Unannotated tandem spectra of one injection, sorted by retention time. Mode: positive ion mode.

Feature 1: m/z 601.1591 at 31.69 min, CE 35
| ProductMz | RelativeIntensity |
| :--- | :--- |
| 258.889 | 18 |
| 295.006 | 13 |
| 301.123 | 14 |
| 318.923 | 53 |
| 320.985 | 13 |
| 344.989 | 10 |
| 360.909 | 36 |
| 362.855 | 41 |
| 378.995 | 201 |
| 402.967 | 13 |
| 404.974 | 39 |
| 421.053 | 16 |
| 446.995 | 21 |
| 464.890 | 999 |
| 515.166 | 35 |
| 556.804 | 12 |
| 583.353 | 15 |

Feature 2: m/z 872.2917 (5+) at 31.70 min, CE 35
| ProductMz | RelativeIntensity |
| :--- | :--- |
| 441.428 | 11 |
| 506.306 | 14 |
| 511.381 | 18 |
| 520.254 | 33 |
| 562.897 | 14 |
| 568.044 | 17 |
| 576.831 | 107 |
| 577.482 | 23 |
| 731.422 | 11 |
| 801.882 | 103 |
| 802.679 | 10 |
| 829.917 | 12 |
| 926.513 | 17 |
| 965.851 | 52 |
| 998.738 | 17 |
| 1036.442 | 12 |
| 1039.506 | 25 |
| 1068.949 | 999 |
| 1070.587 | 22 |
| 1106.382 | 47 |
| 1107.256 | 11 |
| 1144.242 | 13 |
| 1152.622 | 40 |
| 1153.758 | 12 |

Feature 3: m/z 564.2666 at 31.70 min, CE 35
| ProductMz | RelativeIntensity |
| :--- | :--- |
| 213.008 | 106 |
| 231.145 | 23 |
| 248.865 | 25 |
| 252.977 | 14 |
| 291.067 | 45 |
| 338.894 | 11 |
| 356.657 | 43 |
| 357.285 | 17 |
| 374.221 | 11 |
| 374.878 | 218 |
| 393.041 | 999 |
| 410.276 | 22 |
| 410.881 | 33 |
| 471.473 | 19 |
| 472.082 | 15 |
| 519.113 | 13 |
| 529.127 | 33 |
| 534.235 | 20 |
| 534.850 | 10 |
| 536.756 | 10 |
| 542.416 | 13 |
| 543.054 | 12 |
| 545.500 | 32 |
| 546.221 | 25 |
| 548.335 | 10 |
| 552.226 | 16 |

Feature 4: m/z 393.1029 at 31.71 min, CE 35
| ProductMz | RelativeIntensity |
| :--- | :--- |
| 127.065 | 97 |
| 145.053 | 12 |
| 148.958 | 15 |
| 150.125 | 13 |
| 163.175 | 13 |
| 187.134 | 36 |
| 212.998 | 96 |
| 230.987 | 185 |
| 248.963 | 59 |
| 271.092 | 22 |
| 273.173 | 165 |
| 291.118 | 617 |
| 357.055 | 260 |
| 375.059 | 999 |
| 383.309 | 10 |

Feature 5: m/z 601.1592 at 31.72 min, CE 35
| ProductMz | RelativeIntensity |
| :--- | :--- |
| 258.866 | 16 |
| 295.012 | 15 |
| 301.032 | 18 |
| 316.941 | 11 |
| 318.869 | 60 |
| 320.849 | 15 |
| 360.910 | 31 |
| 362.100 | 11 |
| 362.999 | 34 |
| 378.932 | 191 |
| 404.875 | 41 |
| 420.881 | 12 |
| 447.080 | 23 |
| 456.979 | 12 |
| 462.987 | 11 |
| 464.921 | 999 |
| 515.046 | 40 |
| 583.031 | 11 |

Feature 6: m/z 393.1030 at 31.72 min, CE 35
| ProductMz | RelativeIntensity |
| :--- | :--- |
| 127.091 | 57 |
| 144.916 | 20 |
| 149.112 | 13 |
| 150.134 | 12 |
| 163.170 | 13 |
| 169.164 | 14 |
| 186.991 | 29 |
| 212.995 | 116 |
| 231.011 | 171 |
| 248.983 | 61 |
| 253.040 | 14 |
| 273.125 | 169 |
| 291.013 | 660 |
| 338.758 | 32 |
| 357.017 | 217 |
| 375.077 | 999 |

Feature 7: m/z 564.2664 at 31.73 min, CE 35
| ProductMz | RelativeIntensity |
| :--- | :--- |
| 213.080 | 97 |
| 230.935 | 37 |
| 248.915 | 28 |
| 253.010 | 20 |
| 291.096 | 42 |
| 338.824 | 11 |
| 354.760 | 11 |
| 356.802 | 43 |
| 374.900 | 255 |
| 392.955 | 999 |
| 428.080 | 14 |
| 462.401 | 16 |
| 471.748 | 71 |
| 477.017 | 22 |
| 509.436 | 17 |
| 519.330 | 13 |
| 520.339 | 13 |
| 529.138 | 35 |
| 534.277 | 28 |
| 534.926 | 17 |
| 536.986 | 25 |
| 542.960 | 27 |
| 545.273 | 25 |
| 546.138 | 37 |
| 547.294 | 14 |
| 552.058 | 21 |
| 553.133 | 11 |

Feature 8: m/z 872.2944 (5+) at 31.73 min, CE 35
| ProductMz | RelativeIntensity |
| :--- | :--- |
| 454.870 | 12 |
| 497.725 | 12 |
| 506.531 | 14 |
| 511.287 | 15 |
| 511.979 | 17 |
| 520.393 | 45 |
| 562.741 | 18 |
| 568.010 | 17 |
| 576.936 | 113 |
| 577.986 | 12 |
| 801.960 | 169 |
| 802.774 | 15 |
| 830.084 | 36 |
| 926.380 | 15 |
| 965.881 | 41 |
| 998.620 | 20 |
| 1036.580 | 12 |
| 1039.530 | 38 |
| 1068.283 | 24 |
| 1068.982 | 999 |
| 1070.556 | 26 |
| 1071.252 | 16 |
| 1106.124 | 17 |
| 1106.901 | 49 |
| 1144.132 | 16 |
| 1152.523 | 46 |
| 1153.617 | 15 |
| 1448.335 | 22 |

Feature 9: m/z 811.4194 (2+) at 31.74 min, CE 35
| ProductMz | RelativeIntensity |
| :--- | :--- |
| 308.280 | 33 |
| 439.189 | 24 |
| 538.344 | 18 |
| 555.381 | 21 |
| 666.077 | 119 |
| 667.110 | 34 |
| 680.105 | 456 |
| 680.975 | 101 |
| 722.677 | 138 |
| 723.508 | 24 |
| 728.151 | 59 |
| 736.616 | 999 |
| 737.544 | 139 |
| 788.051 | 150 |
| 788.871 | 60 |
| 793.196 | 77 |
| 794.122 | 61 |
| 801.635 | 42 |
| 994.456 | 41 |
| 995.600 | 33 |
| 1065.516 | 89 |
| 1066.579 | 37 |
| 1067.394 | 21 |
| 1164.608 | 167 |
| 1165.594 | 103 |
| 1166.588 | 34 |
| 1221.566 | 51 |
| 1222.610 | 48 |

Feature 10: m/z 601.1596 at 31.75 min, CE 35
| ProductMz | RelativeIntensity |
| :--- | :--- |
| 258.925 | 10 |
| 276.985 | 11 |
| 295.103 | 11 |
| 319.057 | 52 |
| 360.913 | 30 |
| 363.034 | 33 |
| 378.972 | 197 |
| 404.852 | 48 |
| 420.969 | 18 |
| 447.028 | 23 |
| 456.860 | 11 |
| 463.144 | 11 |
| 464.935 | 999 |
| 515.107 | 48 |

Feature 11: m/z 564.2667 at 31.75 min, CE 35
| ProductMz | RelativeIntensity |
| :--- | :--- |
| 213.131 | 112 |
| 230.969 | 28 |
| 248.989 | 22 |
| 253.092 | 17 |
| 273.112 | 18 |
| 291.081 | 45 |
| 356.222 | 16 |
| 356.938 | 56 |
| 374.892 | 272 |
| 392.954 | 999 |
| 410.732 | 50 |
| 428.058 | 19 |
| 471.846 | 12 |
| 529.179 | 20 |
| 536.788 | 24 |
| 542.714 | 22 |
| 545.373 | 17 |
| 546.202 | 20 |

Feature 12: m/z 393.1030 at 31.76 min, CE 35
| ProductMz | RelativeIntensity |
| :--- | :--- |
| 127.078 | 45 |
| 145.099 | 16 |
| 148.990 | 17 |
| 150.022 | 24 |
| 162.880 | 13 |
| 187.060 | 41 |
| 212.977 | 139 |
| 231.074 | 136 |
| 249.104 | 57 |
| 252.883 | 11 |
| 271.171 | 12 |
| 273.164 | 204 |
| 291.091 | 662 |
| 338.824 | 17 |
| 349.277 | 19 |
| 356.987 | 243 |
| 374.995 | 999 |
| 378.220 | 21 |

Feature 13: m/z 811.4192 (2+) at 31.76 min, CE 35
| ProductMz | RelativeIntensity |
| :--- | :--- |
| 308.194 | 20 |
| 439.188 | 17 |
| 555.603 | 17 |
| 665.810 | 74 |
| 666.459 | 48 |
| 680.103 | 483 |
| 681.021 | 110 |
| 682.366 | 18 |
| 722.337 | 85 |
| 723.141 | 64 |
| 728.134 | 47 |
| 736.577 | 999 |
| 737.503 | 185 |
| 788.102 | 194 |
| 789.167 | 32 |
| 793.100 | 66 |
| 794.124 | 41 |
| 801.760 | 70 |
| 994.457 | 40 |
| 995.488 | 22 |
| 1065.464 | 90 |
| 1066.523 | 35 |
| 1164.524 | 161 |
| 1165.560 | 97 |
| 1166.752 | 32 |
| 1221.582 | 75 |
| 1222.595 | 45 |
| 1223.608 | 23 |

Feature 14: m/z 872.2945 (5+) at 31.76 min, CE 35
| ProductMz | RelativeIntensity |
| :--- | :--- |
| 506.378 | 30 |
| 511.160 | 21 |
| 511.913 | 21 |
| 520.201 | 46 |
| 562.808 | 20 |
| 567.966 | 39 |
| 576.745 | 134 |
| 577.425 | 25 |
| 731.365 | 17 |
| 801.897 | 164 |
| 803.073 | 16 |
| 830.390 | 33 |
| 926.537 | 29 |
| 965.711 | 60 |
| 966.386 | 31 |
| 998.835 | 16 |
| 1021.409 | 14 |
| 1036.381 | 17 |
| 1039.564 | 38 |
| 1068.565 | 357 |
| 1069.176 | 999 |
| 1071.135 | 24 |
| 1071.972 | 18 |
| 1106.691 | 75 |
| 1144.132 | 16 |
| 1152.654 | 45 |
| 1153.692 | 18 |
| 1447.952 | 23 |

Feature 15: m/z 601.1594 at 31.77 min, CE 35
| ProductMz | RelativeIntensity |
| :--- | :--- |
| 258.970 | 12 |
| 295.173 | 14 |
| 318.945 | 46 |
| 320.795 | 14 |
| 345.009 | 14 |
| 361.042 | 30 |
| 363.013 | 38 |
| 378.875 | 170 |
| 403.116 | 17 |
| 404.951 | 45 |
| 420.950 | 19 |
| 446.868 | 30 |
| 464.963 | 999 |
| 515.010 | 53 |

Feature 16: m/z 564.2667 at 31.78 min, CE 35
| ProductMz | RelativeIntensity |
| :--- | :--- |
| 213.091 | 111 |
| 230.921 | 29 |
| 249.115 | 12 |
| 273.166 | 16 |
| 291.112 | 53 |
| 356.901 | 55 |
| 374.269 | 35 |
| 375.046 | 189 |
| 392.941 | 999 |
| 410.831 | 48 |
| 427.985 | 15 |
| 471.722 | 13 |
| 477.272 | 12 |
| 519.208 | 11 |
| 528.959 | 33 |
| 534.370 | 24 |
| 542.281 | 16 |
| 542.903 | 12 |
| 545.461 | 14 |
| 546.136 | 27 |

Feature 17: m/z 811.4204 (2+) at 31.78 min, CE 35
| ProductMz | RelativeIntensity |
| :--- | :--- |
| 308.276 | 39 |
| 456.267 | 29 |
| 666.088 | 232 |
| 666.938 | 31 |
| 671.415 | 35 |
| 680.124 | 794 |
| 681.102 | 110 |
| 722.624 | 179 |
| 723.448 | 36 |
| 727.428 | 29 |
| 728.139 | 77 |
| 736.389 | 999 |
| 737.076 | 864 |
| 738.057 | 29 |
| 788.189 | 270 |
| 789.086 | 106 |
| 793.140 | 107 |
| 793.919 | 65 |
| 801.722 | 81 |
| 994.451 | 58 |
| 1065.441 | 102 |
| 1066.475 | 76 |
| 1164.611 | 269 |
| 1165.585 | 153 |
| 1166.565 | 46 |
| 1221.570 | 118 |
| 1222.567 | 65 |
| 1223.568 | 32 |

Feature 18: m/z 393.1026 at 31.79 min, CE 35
| ProductMz | RelativeIntensity |
| :--- | :--- |
| 127.128 | 74 |
| 145.151 | 14 |
| 149.067 | 19 |
| 150.196 | 11 |
| 169.038 | 24 |
| 187.153 | 27 |
| 212.998 | 128 |
| 230.978 | 153 |
| 249.069 | 54 |
| 252.914 | 18 |
| 271.054 | 17 |
| 273.190 | 162 |
| 291.076 | 682 |
| 338.340 | 20 |
| 339.134 | 12 |
| 347.409 | 14 |
| 352.109 | 12 |
| 357.055 | 211 |
| 374.987 | 999 |

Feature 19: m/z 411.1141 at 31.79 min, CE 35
| ProductMz | RelativeIntensity |
| :--- | :--- |
| 229.058 | 10 |
| 263.106 | 11 |
| 267.064 | 11 |
| 269.331 | 10 |
| 295.179 | 14 |
| 319.123 | 15 |
| 322.929 | 16 |
| 339.190 | 11 |
| 349.804 | 13 |
| 353.204 | 18 |
| 355.968 | 11 |
| 360.684 | 17 |
| 366.836 | 44 |
| 367.701 | 42 |
| 379.215 | 16 |
| 380.223 | 16 |
| 382.716 | 15 |
| 384.034 | 15 |
| 384.704 | 11 |
| 390.698 | 16 |
| 392.359 | 97 |
| 393.143 | 131 |
| 394.942 | 999 |
| 396.024 | 168 |
| 397.061 | 24 |
| 402.937 | 11 |

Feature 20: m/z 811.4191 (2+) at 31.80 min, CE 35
| ProductMz | RelativeIntensity |
| :--- | :--- |
| 308.187 | 29 |
| 456.170 | 22 |
| 665.774 | 80 |
| 666.621 | 65 |
| 671.967 | 21 |
| 680.086 | 558 |
| 680.985 | 112 |
| 722.338 | 62 |
| 723.015 | 75 |
| 727.777 | 41 |
| 736.577 | 999 |
| 737.507 | 217 |
| 788.138 | 216 |
| 788.925 | 32 |
| 792.802 | 21 |
| 793.511 | 72 |
| 794.475 | 20 |
| 801.742 | 61 |
| 994.488 | 40 |
| 995.534 | 20 |
| 1065.571 | 62 |
| 1066.553 | 42 |
| 1164.562 | 181 |
| 1165.525 | 100 |
| 1166.652 | 37 |
| 1221.620 | 70 |
| 1222.598 | 49 |
| 1223.646 | 19 |

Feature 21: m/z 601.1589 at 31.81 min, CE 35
| ProductMz | RelativeIntensity |
| :--- | :--- |
| 295.042 | 16 |
| 319.095 | 36 |
| 321.031 | 11 |
| 360.814 | 35 |
| 363.062 | 37 |
| 378.378 | 18 |
| 379.018 | 163 |
| 386.972 | 12 |
| 404.926 | 33 |
| 420.896 | 16 |
| 446.943 | 21 |
| 457.159 | 11 |
| 462.929 | 10 |
| 464.847 | 999 |
| 515.017 | 64 |
| 583.106 | 15 |

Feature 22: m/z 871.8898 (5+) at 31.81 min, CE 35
| ProductMz | RelativeIntensity |
| :--- | :--- |
| 506.581 | 17 |
| 511.550 | 24 |
| 520.336 | 55 |
| 562.768 | 20 |
| 567.958 | 37 |
| 576.904 | 110 |
| 801.906 | 161 |
| 803.060 | 12 |
| 830.155 | 34 |
| 926.425 | 15 |
| 965.691 | 25 |
| 998.696 | 31 |
| 1036.495 | 16 |
| 1039.499 | 36 |
| 1040.639 | 12 |
| 1068.365 | 21 |
| 1068.997 | 999 |
| 1070.558 | 18 |
| 1106.579 | 60 |
| 1144.201 | 19 |
| 1152.651 | 36 |
| 1153.721 | 22 |
| 1448.230 | 13 |

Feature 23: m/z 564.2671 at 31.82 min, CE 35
| ProductMz | RelativeIntensity |
| :--- | :--- |
| 212.998 | 96 |
| 231.114 | 46 |
| 248.998 | 28 |
| 253.025 | 22 |
| 291.113 | 70 |
| 356.792 | 72 |
| 374.921 | 238 |
| 393.142 | 999 |
| 410.713 | 64 |
| 427.831 | 20 |
| 462.315 | 33 |
| 471.822 | 149 |
| 476.344 | 19 |
| 477.272 | 25 |
| 489.866 | 17 |
| 509.400 | 23 |
| 519.289 | 84 |
| 520.263 | 29 |
| 529.174 | 43 |
| 534.600 | 122 |
| 537.041 | 28 |
| 542.885 | 113 |
| 545.120 | 45 |
| 546.050 | 75 |
| 547.187 | 45 |
| 548.370 | 22 |
| 552.470 | 24 |
| 554.519 | 19 |

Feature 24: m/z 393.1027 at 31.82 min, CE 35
| ProductMz | RelativeIntensity |
| :--- | :--- |
| 127.117 | 78 |
| 144.978 | 18 |
| 147.183 | 10 |
| 169.133 | 16 |
| 187.152 | 43 |
| 212.983 | 136 |
| 231.083 | 174 |
| 248.924 | 49 |
| 253.066 | 22 |
| 273.177 | 163 |
| 291.043 | 762 |
| 298.924 | 16 |
| 338.758 | 33 |
| 347.109 | 17 |
| 349.232 | 12 |
| 351.853 | 11 |
| 357.070 | 286 |
| 374.449 | 131 |
| 375.060 | 999 |
| 377.898 | 14 |

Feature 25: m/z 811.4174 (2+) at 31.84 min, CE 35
| ProductMz | RelativeIntensity |
| :--- | :--- |
| 308.106 | 32 |
| 555.355 | 18 |
| 666.058 | 105 |
| 667.093 | 28 |
| 680.079 | 465 |
| 680.944 | 88 |
| 722.621 | 93 |
| 723.506 | 36 |
| 727.574 | 27 |
| 728.676 | 21 |
| 736.627 | 999 |
| 737.556 | 171 |
| 788.173 | 175 |
| 789.038 | 36 |
| 792.782 | 20 |
| 793.519 | 86 |
| 794.536 | 21 |
| 801.662 | 58 |
| 994.404 | 46 |
| 995.556 | 22 |
| 1065.525 | 69 |
| 1066.575 | 35 |
| 1164.532 | 160 |
| 1165.555 | 100 |
| 1166.603 | 43 |
| 1221.604 | 79 |
| 1222.676 | 40 |
| 1223.581 | 20 |

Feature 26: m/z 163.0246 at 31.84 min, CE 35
| ProductMz | RelativeIntensity |
| :--- | :--- |
| 73.021 | 78 |
| 81.071 | 302 |
| 87.056 | 40 |
| 89.031 | 15 |
| 91.021 | 82 |
| 93.050 | 20 |
| 99.034 | 17 |
| 103.044 | 19 |
| 105.021 | 18 |
| 107.119 | 13 |
| 111.118 | 34 |
| 113.134 | 43 |
| 119.030 | 51 |
| 121.031 | 999 |
| 145.060 | 21 |

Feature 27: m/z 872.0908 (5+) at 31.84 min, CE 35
| ProductMz | RelativeIntensity |
| :--- | :--- |
| 506.559 | 12 |
| 511.380 | 20 |
| 520.309 | 35 |
| 520.946 | 11 |
| 562.707 | 14 |
| 563.442 | 13 |
| 567.946 | 29 |
| 576.912 | 112 |
| 801.888 | 131 |
| 830.134 | 33 |
| 926.607 | 10 |
| 965.834 | 39 |
| 1039.547 | 40 |
| 1068.911 | 999 |
| 1070.493 | 25 |
| 1106.510 | 42 |
| 1144.071 | 15 |
| 1152.631 | 35 |
| 1448.643 | 13 |

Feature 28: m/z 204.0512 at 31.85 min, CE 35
| ProductMz | RelativeIntensity |
| :--- | :--- |
| 117.059 | 19 |
| 129.982 | 54 |
| 131.955 | 21 |
| 136.082 | 18 |
| 138.145 | 24 |
| 139.991 | 78 |
| 147.166 | 26 |
| 155.117 | 55 |
| 160.923 | 52 |
| 162.881 | 40 |
| 165.089 | 42 |
| 166.123 | 195 |
| 167.134 | 19 |
| 168.023 | 191 |
| 169.183 | 57 |
| 174.211 | 43 |
| 176.061 | 999 |
| 176.963 | 469 |
| 178.059 | 96 |
| 183.189 | 387 |
| 185.057 | 101 |
| 186.094 | 107 |
| 188.076 | 77 |
| 189.163 | 116 |
| 192.995 | 57 |
| 194.060 | 150 |
| 194.899 | 110 |
| 196.241 | 24 |

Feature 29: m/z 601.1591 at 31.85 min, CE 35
| ProductMz | RelativeIntensity |
| :--- | :--- |
| 258.916 | 13 |
| 276.823 | 16 |
| 318.856 | 50 |
| 321.151 | 18 |
| 360.844 | 44 |
| 362.966 | 24 |
| 370.970 | 13 |
| 378.316 | 29 |
| 379.003 | 140 |
| 386.875 | 14 |
| 405.010 | 23 |
| 413.149 | 34 |
| 420.838 | 33 |
| 438.903 | 19 |
| 446.932 | 18 |
| 454.944 | 22 |
| 456.880 | 29 |
| 463.033 | 18 |
| 464.867 | 999 |
| 479.158 | 26 |
| 498.540 | 17 |
| 515.064 | 138 |
| 556.972 | 34 |
| 571.349 | 14 |
| 579.950 | 14 |
| 582.407 | 45 |
| 583.303 | 67 |
| 584.177 | 16 |

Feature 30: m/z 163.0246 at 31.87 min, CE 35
| ProductMz | RelativeIntensity |
| :--- | :--- |
| 73.034 | 60 |
| 81.094 | 328 |
| 83.105 | 24 |
| 87.072 | 37 |
| 88.983 | 14 |
| 91.094 | 70 |
| 93.055 | 11 |
| 99.018 | 16 |
| 103.064 | 14 |
| 105.041 | 16 |
| 107.108 | 16 |
| 111.049 | 28 |
| 113.061 | 33 |
| 118.992 | 55 |
| 120.913 | 999 |
| 145.102 | 16 |

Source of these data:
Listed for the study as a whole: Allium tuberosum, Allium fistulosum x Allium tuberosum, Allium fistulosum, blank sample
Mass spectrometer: LTQ-FT (Thermo Fisher Scientific)
Run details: cultivar: Kinumidori; organism: Allium tuberosum; tissue: leaf
Title: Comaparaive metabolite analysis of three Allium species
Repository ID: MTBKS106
